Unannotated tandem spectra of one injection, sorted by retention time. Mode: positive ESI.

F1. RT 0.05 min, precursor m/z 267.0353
strong (>30%): 73.0474 91.0578 229.0014
medium (5-30%): 225.0429 227.0229 247.0118 251.0044 252.9830 265.0193 267.0341
weak (<5%): 61.0111 75.0267 105.0576 136.9204 146.0486 160.0478 175.0884 192.9815 209.0120 211.0270 214.9817 223.0285 236.9530 240.9468 248.9893 249.0509 250.9683

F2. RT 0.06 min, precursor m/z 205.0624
strong (>30%): 55.0185 187.0518 205.0624
medium (5-30%): 111.0209 159.0571
weak (<5%): 67.0549 77.0155 105.0103 115.0310 121.0417 133.0414 149.0361 167.0559 177.0679

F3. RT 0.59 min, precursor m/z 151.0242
strong (>30%): 67.0549 81.0704 89.0603 95.0860 105.0702 109.0650 123.0808 133.0416 151.0244
medium (5-30%): 93.0707 107.0855 109.1013 116.9670 128.0193

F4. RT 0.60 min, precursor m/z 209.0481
strong (>30%): 185.9279 203.9381
medium (5-30%): 173.0358 191.0471 203.9167 209.0480
weak (<5%): 55.0184 167.9171 186.9352

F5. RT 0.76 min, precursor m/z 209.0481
strong (>30%): 173.0359 191.0467 203.9387
medium (5-30%): 55.0184 185.9276 209.0464

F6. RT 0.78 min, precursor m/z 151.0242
strong (>30%): 55.0183 67.0546 79.0551 81.0704 89.0603 95.0856 105.0702 107.0860 109.0648 109.1011 123.0806 133.0412 133.1013 151.0242

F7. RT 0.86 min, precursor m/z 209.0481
strong (>30%): 191.0468 203.9386
medium (5-30%): 55.0186 70.8999 115.8445 144.8324 173.0361 179.1219 185.9281 203.9038

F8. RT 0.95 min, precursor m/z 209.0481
strong (>30%): 185.9271 191.0464 203.9388
medium (5-30%): 55.0185 159.8523 173.0360

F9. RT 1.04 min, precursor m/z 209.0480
strong (>30%): 191.0469 203.9385
medium (5-30%): 55.0188 167.9174 173.0368 185.9273 191.1076 209.0470

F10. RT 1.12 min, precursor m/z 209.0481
strong (>30%): 191.0471 203.9384
medium (5-30%): 158.1863 173.0358 185.9271 209.0484

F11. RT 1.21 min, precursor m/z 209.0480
strong (>30%): 191.0471 203.9380
medium (5-30%): 69.9632 137.1493 173.0367 185.9284 209.0488

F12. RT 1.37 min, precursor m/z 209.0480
strong (>30%): 185.9279 191.0466 203.9386
medium (5-30%): 51.9820 77.1008 173.0363

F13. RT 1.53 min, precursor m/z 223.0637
strong (>30%): 185.0822 186.0899
medium (5-30%): 73.0474 91.0578 108.0685 187.0524 205.0627 207.0329 209.0122
weak (<5%): 55.0186 60.0773 64.0094 107.0603

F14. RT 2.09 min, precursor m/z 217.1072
strong (>30%): 111.0443 155.0701 173.0808 217.1046
medium (5-30%): 55.0550 83.0496 89.0601 98.0602 101.0601 127.0753 129.0548 194.9407 199.0960 212.9525
weak (<5%): 66.9317 75.1021 87.0445 173.0131 201.1561

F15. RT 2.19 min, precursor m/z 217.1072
strong (>30%): 83.0497 111.0445 155.0703 173.0810 217.1044
medium (5-30%): 55.0549 89.0600 98.0602 101.0598 127.0754 129.0543 193.9465
weak (<5%): 199.0948 200.9571

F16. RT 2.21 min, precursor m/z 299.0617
strong (>30%): 299.0613
medium (5-30%): 281.0519 283.0298
weak (<5%): 67.0794 91.0576 96.1296

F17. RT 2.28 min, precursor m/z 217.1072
strong (>30%): 111.0443 155.0702 173.0809 217.1057
medium (5-30%): 55.0549 83.0498 89.0600 98.0604 101.0600 127.0761 129.0545 199.0971
weak (<5%): 98.0964 149.0742 164.9454 184.9559

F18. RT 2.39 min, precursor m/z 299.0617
strong (>30%): 299.0615
medium (5-30%): 267.0010 281.0517 283.0293 285.0313
weak (<5%): 260.1203

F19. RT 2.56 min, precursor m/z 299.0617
strong (>30%): 299.0613
medium (5-30%): 74.0967 222.1141 281.0502 283.0286
weak (<5%): 182.0469

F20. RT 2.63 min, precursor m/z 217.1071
strong (>30%): 111.0442 155.0703 173.0808 217.1060
medium (5-30%): 55.0548 83.0496 89.0599 98.0604 101.0597 127.0751 129.0544 199.0967
weak (<5%): 58.0774 68.0893 89.0237 124.9845

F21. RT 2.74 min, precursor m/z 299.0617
strong (>30%): 299.0619
medium (5-30%): 71.9556 281.0501 283.0288
weak (<5%): 264.1385

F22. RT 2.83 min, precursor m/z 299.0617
strong (>30%): 299.0616
medium (5-30%): 281.0501 283.0302

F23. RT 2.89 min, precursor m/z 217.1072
strong (>30%): 111.0444 155.0703 173.0808 217.1057
medium (5-30%): 55.0548 83.0497 89.0236 89.0601 98.0601 101.0603 127.0751 129.0543 193.0025 199.0968
weak (<5%): 83.0857 173.0105

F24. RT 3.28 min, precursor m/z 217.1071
strong (>30%): 83.0496 111.0443 155.0703 173.0808 217.1059
medium (5-30%): 55.0548 59.0496 89.0598 98.0606 101.0597 113.0601 129.0544 168.0882 193.9463

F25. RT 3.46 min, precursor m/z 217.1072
strong (>30%): 111.0443 155.0701 173.0808 217.1057
medium (5-30%): 55.0552 83.0497 89.0601 98.0607 101.0602 127.0756 129.0551
weak (<5%): 148.0278

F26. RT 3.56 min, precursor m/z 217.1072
strong (>30%): 111.0443 155.0702 173.0809 217.1055
medium (5-30%): 55.0548 83.0498 87.0438 89.0234 89.0599 98.0601 101.0598 127.0754 129.0546 193.9456

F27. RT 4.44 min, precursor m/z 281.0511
strong (>30%): 268.9765
medium (5-30%): 101.9979 163.1303 266.9985

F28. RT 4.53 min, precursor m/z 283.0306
strong (>30%): 268.9775
medium (5-30%): 88.0018 188.0922 224.1504 266.9986

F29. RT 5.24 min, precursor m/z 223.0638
strong (>30%): 123.0807 205.0629 217.0845 217.1116 223.0644
medium (5-30%): 70.1035 209.0110

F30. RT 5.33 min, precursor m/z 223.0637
strong (>30%): 123.0806 205.0618 223.0645
medium (5-30%): 73.0474 91.0581 176.8934 187.1470 209.0120

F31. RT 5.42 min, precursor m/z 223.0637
strong (>30%): 73.0473 91.0575 123.0809 187.1474 205.0621
medium (5-30%): 61.0856 79.9149 131.0104 223.0621

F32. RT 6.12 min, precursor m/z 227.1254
strong (>30%): 227.1255
medium (5-30%): 90.9769 203.9380 221.9048 224.1634
weak (<5%): 153.8948 156.0775

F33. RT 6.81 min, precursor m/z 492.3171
strong (>30%): 74.0971
medium (5-30%): 57.0705 89.0305 140.9798 217.9999 274.2114 297.9114 303.3234

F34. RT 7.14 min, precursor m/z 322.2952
strong (>30%): 74.0970
medium (5-30%): 57.0705 57.9284 124.0851 145.1395 178.7953 224.1849 299.0618

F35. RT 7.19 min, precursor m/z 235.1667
strong (>30%): 235.1680
medium (5-30%): 57.0705 149.0688 179.1066 224.1679
weak (<5%): 151.8252

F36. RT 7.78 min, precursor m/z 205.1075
strong (>30%): 171.0139
medium (5-30%): 128.9503 153.0030 155.0189 197.0661
weak (<5%): 113.9640 131.9736 137.0085 146.9614 149.0235 176.9728 179.0550 181.0696 187.0515

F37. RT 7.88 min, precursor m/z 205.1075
strong (>30%): 171.0139
medium (5-30%): 153.0035 155.0193 197.0662
weak (<5%): 95.0864 107.0864 113.9638 121.0138 128.9509 135.1169 137.0084 145.1012 181.0709 187.1487 194.0305

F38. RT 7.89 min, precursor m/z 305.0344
strong (>30%): 147.0804
medium (5-30%): 51.9226 55.9350 165.9709 179.9871 190.9788 234.9697 238.0294 269.7802 282.0165 300.0293 303.3185

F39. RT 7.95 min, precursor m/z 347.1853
strong (>30%): 187.0754 219.1015 315.1587 347.1833
medium (5-30%): 56.0224 74.0034 186.1042 224.2101 227.1423 231.1042 269.1540 297.9408 329.1740

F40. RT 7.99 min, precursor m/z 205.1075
strong (>30%): 171.0139
medium (5-30%): 128.9506 137.0085 153.0037 155.0193 197.0659
weak (<5%): 59.9239 67.0549 88.9689 107.0853 113.9645 123.0810 131.9735 146.9613 179.0563 181.0711 194.0303

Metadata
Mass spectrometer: Q Exactive HF
Preparation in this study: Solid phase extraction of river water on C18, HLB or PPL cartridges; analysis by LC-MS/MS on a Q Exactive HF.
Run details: run type: pooled QC
Dataset: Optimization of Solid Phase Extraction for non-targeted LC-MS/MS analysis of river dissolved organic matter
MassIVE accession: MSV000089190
